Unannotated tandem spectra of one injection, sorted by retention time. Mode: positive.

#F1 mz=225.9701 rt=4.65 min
mass: 89.874; 90.977; 225.970
rel_int: 7; 31; 100

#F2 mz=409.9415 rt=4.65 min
mass: 122.925; 190.912; 206.887; 242.019; 257.993; 258.995
rel_int: 100; 13; 5; 4; 72; 5

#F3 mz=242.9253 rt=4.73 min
mass: 106.950; 133.054; 162.050; 176.066
rel_int: 100; 5; 27; 11

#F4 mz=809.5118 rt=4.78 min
mass: 86.096; 125.000; 184.073; 185.077; 682.451
rel_int: 18; 5; 100; 16; 4

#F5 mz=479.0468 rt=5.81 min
mass: 112.099; 162.009; 172.029; 186.044; 229.999; 258.030; 302.019; 303.021; 346.009; 347.013
rel_int: 58; 9; 16; 7; 7; 6; 100; 8; 89; 8

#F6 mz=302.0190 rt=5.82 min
mass: 90.948; 99.092; 112.099; 157.006; 172.030; 186.045; 212.023; 217.028; 243.007; 302.020
rel_int: 6; 7; 100; 10; 9; 10; 6; 17; 8; 10

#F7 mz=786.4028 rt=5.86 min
mass: 126.055; 183.150; 195.113; 203.103; 249.123; 277.117; 300.155; 301.158
rel_int: 4; 6; 4; 49; 14; 10; 100; 16

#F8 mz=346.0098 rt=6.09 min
mass: 112.099; 114.935; 172.029; 186.045; 217.028; 229.999; 243.007; 302.019; 303.021; 346.012
rel_int: 100; 6; 5; 10; 23; 14; 7; 54; 11; 6

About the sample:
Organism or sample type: Homo sapiens
MS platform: Q Exactive
Study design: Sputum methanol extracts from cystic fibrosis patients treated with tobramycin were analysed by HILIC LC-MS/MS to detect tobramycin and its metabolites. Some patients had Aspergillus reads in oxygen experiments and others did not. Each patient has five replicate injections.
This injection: extract: methanol, then water/methanol 4:1; treatment: tobramycin; method: HILIC positive DDA Q Exactive; material: sputum; clinical group: cystic fibrosis
Study: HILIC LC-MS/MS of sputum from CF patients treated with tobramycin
